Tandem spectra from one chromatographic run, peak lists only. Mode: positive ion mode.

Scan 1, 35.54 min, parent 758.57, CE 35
strong (>30%): 600.47
medium (5-30%): 601.56 599.34

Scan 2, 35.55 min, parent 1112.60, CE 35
strong (>30%): 565.15 439.37 421.33
medium (5-30%): 1049.41 759.30 758.51 741.29 615.18 583.27 582.62 564.48 547.37 403.45 393.47 377.41
weak (<5%): 1011.60 803.55

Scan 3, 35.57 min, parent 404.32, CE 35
strong (>30%): 359.16 341.30
medium (5-30%): 358.25 342.38 340.67
weak (<5%): 357.26

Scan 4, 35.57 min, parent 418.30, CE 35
strong (>30%): 355.19 337.29
weak (<5%): 373.27

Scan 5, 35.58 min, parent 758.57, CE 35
strong (>30%): 600.56
medium (5-30%): 601.55 599.67
weak (<5%): 713.22

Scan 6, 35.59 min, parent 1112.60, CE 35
strong (>30%): 583.03 565.25 439.31 421.43
medium (5-30%): 1050.37 904.39 804.40 758.55 740.83 729.14 582.41 564.57 547.37 403.45 377.45
weak (<5%): 1049.37 1012.26 905.17 903.48 628.53 614.82 597.43

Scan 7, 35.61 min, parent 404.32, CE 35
strong (>30%): 341.21
medium (5-30%): 359.18 358.33
weak (<5%): 342.24

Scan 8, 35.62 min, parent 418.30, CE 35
strong (>30%): 355.17 337.26
medium (5-30%): 373.27

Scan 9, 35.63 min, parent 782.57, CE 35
strong (>30%): 723.52 722.33
medium (5-30%): 764.55 735.82 696.90 599.46 598.55 597.68 565.49 520.49 502.55 471.26 439.56 355.34
weak (<5%): 737.16 710.77 694.10 619.03 585.79 566.68 553.57 435.42

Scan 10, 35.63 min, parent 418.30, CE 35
strong (>30%): 357.12
medium (5-30%): 375.16 339.35 338.42
weak (<5%): 355.64

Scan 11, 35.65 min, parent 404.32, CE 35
strong (>30%): 341.27
medium (5-30%): 359.23 358.53 342.26

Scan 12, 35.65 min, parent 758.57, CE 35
strong (>30%): 600.53
medium (5-30%): 601.54 599.67

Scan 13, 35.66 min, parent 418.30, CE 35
strong (>30%): 355.19 337.27
medium (5-30%): 373.25

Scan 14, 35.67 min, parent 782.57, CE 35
strong (>30%): 723.44 722.39 502.47
medium (5-30%): 764.58 736.38 719.41 697.16 638.64 625.55 599.65 598.39 597.51 520.33 471.35 467.53 453.36 435.41 285.17
weak (<5%): 720.44 665.62 585.66 559.09

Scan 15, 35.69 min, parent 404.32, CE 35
strong (>30%): 341.29
medium (5-30%): 359.22 358.41 342.29

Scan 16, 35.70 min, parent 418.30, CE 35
strong (>30%): 355.22 337.27
medium (5-30%): 373.05

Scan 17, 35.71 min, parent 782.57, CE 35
strong (>30%): 722.43
medium (5-30%): 723.40 721.43 697.16 598.53 520.50 502.56
weak (<5%): 764.82 719.03

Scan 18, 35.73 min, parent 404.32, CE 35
strong (>30%): 341.23
medium (5-30%): 359.12 358.32 342.26

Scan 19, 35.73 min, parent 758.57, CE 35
strong (>30%): 600.63 600.01
medium (5-30%): 601.50

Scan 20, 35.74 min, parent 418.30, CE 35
strong (>30%): 355.22 337.33
weak (<5%): 373.33

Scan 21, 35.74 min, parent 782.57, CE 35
strong (>30%): 723.50 722.49
medium (5-30%): 764.66 737.27 721.34 718.93 701.35 696.87 639.11 599.57 598.46 520.30 502.39 471.39 453.58
weak (<5%): 584.32 578.76 467.57 262.99

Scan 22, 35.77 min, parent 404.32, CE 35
strong (>30%): 341.25
medium (5-30%): 359.30 358.64 342.27

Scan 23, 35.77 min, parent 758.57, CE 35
strong (>30%): 600.49
medium (5-30%): 601.66

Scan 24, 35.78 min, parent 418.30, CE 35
strong (>30%): 355.21 337.32
medium (5-30%): 373.10

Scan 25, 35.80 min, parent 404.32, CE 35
strong (>30%): 341.24
medium (5-30%): 359.22 358.59 342.34

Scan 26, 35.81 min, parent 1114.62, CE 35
strong (>30%): 1014.55 1013.62 888.52 887.68 866.60 865.53 744.49
medium (5-30%): 1096.67 1052.59 968.67 967.77 889.41 788.55 787.55 745.85 743.41 740.83 726.51 725.52 722.53 630.57 629.30

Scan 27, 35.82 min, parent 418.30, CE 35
strong (>30%): 355.20 337.32
weak (<5%): 373.38

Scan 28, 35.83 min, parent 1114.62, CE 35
strong (>30%): 1097.66 1015.59 1014.80 889.73 867.66 866.83 743.73 727.67 726.62
medium (5-30%): 1069.42 1054.40 1053.74 969.58 965.27 888.50 887.34 787.84 768.57 745.54 725.47 687.73 658.02

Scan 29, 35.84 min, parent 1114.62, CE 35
strong (>30%): 1068.86 922.92 906.96 760.91 742.93 725.16 566.99
medium (5-30%): 1067.87 1051.00 1013.46 922.20 906.29 893.18 888.92 731.23 730.53 585.18 584.46 581.25 441.24 423.36
weak (<5%): 405.46

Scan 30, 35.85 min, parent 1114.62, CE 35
strong (>30%): 1015.54 1014.68 888.49 866.59 745.58 744.56 726.55 630.64
medium (5-30%): 1096.60 1053.46 1052.68 1013.87 968.51 906.47 905.04 889.66 865.60 743.56 725.09 703.84 631.64 629.84

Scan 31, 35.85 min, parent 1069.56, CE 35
strong (>30%): 993.84 983.41 614.26 567.54 393.36
medium (5-30%): 967.53 907.28 736.98

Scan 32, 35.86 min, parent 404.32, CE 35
strong (>30%): 341.28
medium (5-30%): 359.23 358.61

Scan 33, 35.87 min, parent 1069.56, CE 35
strong (>30%): 1052.47 1026.46 993.77 898.37 891.76 743.10 731.07
medium (5-30%): 1051.59 985.87 947.83 926.33 923.20 894.42 562.44 441.72 377.37

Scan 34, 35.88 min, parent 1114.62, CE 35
strong (>30%): 1069.00 1068.23 923.07 907.00 760.95 743.10 725.14 585.06 567.08
medium (5-30%): 1050.82 922.36 893.12 889.07 760.02 742.34 731.26 730.63 599.11 581.30 566.48 441.30 423.32

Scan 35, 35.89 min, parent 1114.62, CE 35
strong (>30%): 1015.69 1014.64 969.60 968.60 888.52 866.61 744.51
medium (5-30%): 1096.37 1053.58 1052.46 967.64 907.52 889.60 887.59 867.56 745.50 743.44 726.52 704.61 631.60 630.45 629.38

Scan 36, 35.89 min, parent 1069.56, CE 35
strong (>30%): 1052.72 953.87 947.57 911.95 861.61 759.81 699.54
medium (5-30%): 910.75 769.58

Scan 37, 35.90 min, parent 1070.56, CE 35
strong (>30%): 1023.60 1008.57 1002.13 947.49 939.53 924.95 908.31 772.00 725.14 599.72 581.32 515.29 385.24 347.30
medium (5-30%): 1024.57 985.68 923.24 761.44 730.91 726.29 685.41

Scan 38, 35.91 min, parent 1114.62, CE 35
strong (>30%): 1054.53 1016.53 960.40 890.56 874.40 746.60 745.57
medium (5-30%): 1098.39 1053.26 1043.57 981.33 970.96 970.26 969.47 943.03 940.24 866.48 790.49 789.55 768.96 726.36 689.46

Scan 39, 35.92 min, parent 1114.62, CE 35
strong (>30%): 1068.90 922.92 906.96 742.98 731.01 725.15 585.16
medium (5-30%): 1067.85 1050.86 922.08 889.16 888.55 761.08 760.27 742.17 581.45 567.12 566.51 549.05 441.18 423.45
weak (<5%): 599.23

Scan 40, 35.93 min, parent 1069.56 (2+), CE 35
strong (>30%): 1051.23 790.27 778.66 713.65 707.38 541.55
medium (5-30%): 1517.40 886.30 853.57

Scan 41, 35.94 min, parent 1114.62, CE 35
strong (>30%): 1015.67 1014.52 889.62 888.56 866.55 744.45 726.47 630.50
medium (5-30%): 1052.51 969.47 968.51 906.63 887.46 867.77 865.50 806.83 788.58 745.70 743.48 725.58 631.53 629.63

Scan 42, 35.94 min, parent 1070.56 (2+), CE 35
strong (>30%): 1051.47 1007.46 926.30 853.48 831.12 778.74 726.48 725.53
medium (5-30%): 1023.81 951.30 937.20 924.02 691.62 581.63 567.35

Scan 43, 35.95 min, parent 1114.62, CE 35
strong (>30%): 1074.79 1016.65 970.50 890.43 868.61 727.48
medium (5-30%): 1098.43 1018.46 1017.76 1015.70 953.65 907.43 867.58 771.96 746.79 745.80 741.80 726.48 704.60 644.84 636.30 632.56

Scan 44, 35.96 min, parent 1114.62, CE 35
strong (>30%): 1068.87 922.97 907.05 743.11 731.19 725.23 567.09
medium (5-30%): 1068.01 1050.79 922.23 906.34 888.87 887.74 761.08 760.22 742.34 724.61 599.33 585.23 584.52 581.45 423.37

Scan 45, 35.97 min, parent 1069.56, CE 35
strong (>30%): 1051.79 1009.60 1007.20

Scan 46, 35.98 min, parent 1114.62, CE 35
strong (>30%): 1015.54 1014.55 969.57 968.51 888.69 887.97 744.50
medium (5-30%): 1096.50 1052.40 1016.67 1013.50 906.60 905.48 867.55 866.48 745.45 743.44 726.54 725.40 704.53 630.53 629.68

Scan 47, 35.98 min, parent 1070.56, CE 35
strong (>30%): 1038.95 1026.86 1024.36 985.67 937.16 923.07 907.53 833.50 814.84 746.47 742.92 423.46
medium (5-30%): 1006.68 974.82 871.29 810.04 586.55 419.57

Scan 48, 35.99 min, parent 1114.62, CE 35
strong (>30%): 1016.37 907.77 890.31 868.78 866.79 629.47
medium (5-30%): 1083.72 1074.58 1070.56 1043.46 1013.87 970.04 864.75 822.63 746.47 704.58 688.84 638.69 632.58 546.46 449.14 423.53

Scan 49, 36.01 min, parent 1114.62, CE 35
strong (>30%): 1068.98 922.93 907.03 760.79 743.06 730.99 725.17 585.08 566.95
medium (5-30%): 1068.21 1051.46 1050.66 1013.57 906.28 889.06 888.28 742.42 724.53 581.38 441.32 423.40
weak (<5%): 893.25

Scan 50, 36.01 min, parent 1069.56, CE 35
strong (>30%): 1023.37 939.73 937.86 923.27
medium (5-30%): 1025.24 1007.45 1001.63 729.47 655.31 599.46

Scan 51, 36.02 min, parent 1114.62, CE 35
strong (>30%): 1052.63 1015.60 1014.65 968.58 906.61 888.36 866.46 744.44 726.48
medium (5-30%): 969.62 958.99 904.56 889.57 887.50 867.52 865.44 807.43 806.51 788.45 743.40 704.40 630.44

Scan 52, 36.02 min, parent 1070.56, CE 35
strong (>30%): 1052.01 985.10 950.58 924.40 923.15 916.11 906.94 827.59 763.69 759.88 725.27 585.08 581.08 567.34
medium (5-30%): 1050.84 1041.71 985.88 941.54 927.14 853.49 613.60 582.55

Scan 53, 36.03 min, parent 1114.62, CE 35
strong (>30%): 1099.51 1054.38 1016.46 1015.28 970.46 790.36 789.58 746.58 726.65 629.31
medium (5-30%): 1081.41 1074.63 1013.82 907.88 744.41 727.41 725.83 701.28 631.87 630.51 615.42 435.50

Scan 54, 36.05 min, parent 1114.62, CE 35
strong (>30%): 1069.03 923.00 743.02 725.26
medium (5-30%): 1068.08 1050.77 1014.65 1013.67 907.01 888.64 761.11 760.37 742.01 731.00 724.49 585.10 581.42 566.99 423.33
weak (<5%): 1051.60 906.03 887.41

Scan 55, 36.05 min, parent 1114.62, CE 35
strong (>30%): 1052.63 1015.57 1014.63 969.52 888.41 806.51 745.61 744.58 743.66 726.28 630.60
medium (5-30%): 1096.56 1053.66 1016.43 968.60 906.36 866.66 807.53 787.58 704.61 631.50 629.59

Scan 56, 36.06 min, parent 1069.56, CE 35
strong (>30%): 1023.37 928.14 883.65 769.62
medium (5-30%): 989.98 748.37 695.45 363.21

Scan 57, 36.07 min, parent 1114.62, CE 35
strong (>30%): 1080.76 1054.61 1053.94 1017.62 1016.55 970.66 809.77 745.70 631.55 630.58
medium (5-30%): 1074.80 1052.41 1018.89 889.69 806.59 728.84 710.56 708.71 628.61 606.20 521.23 391.17

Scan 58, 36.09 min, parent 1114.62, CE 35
strong (>30%): 1069.13 1051.57 1013.53 922.94 906.75 743.44 742.73 725.13
medium (5-30%): 1068.32 1052.54 1015.58 1014.55 905.42 888.85 806.58 805.55 761.09 744.52 731.13 629.53 584.97 567.19

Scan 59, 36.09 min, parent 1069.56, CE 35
strong (>30%): 992.51 983.46 616.58
medium (5-30%): 1037.64 963.87

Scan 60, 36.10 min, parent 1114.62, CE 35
strong (>30%): 1053.61 1052.56 1015.51 1014.51 906.40 806.61 744.45 726.44 630.50
medium (5-30%): 1097.67 1096.80 1073.79 1051.46 1016.61 968.48 907.44 904.91 805.53 788.41 745.48 743.36 629.64

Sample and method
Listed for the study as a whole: Medicago truncatula, blank sample
Acquired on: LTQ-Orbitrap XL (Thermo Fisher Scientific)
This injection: tissue: shoot; cultivar: Jemalong A17; organism: Medicago truncatula; treatment: Unlabeled
Title: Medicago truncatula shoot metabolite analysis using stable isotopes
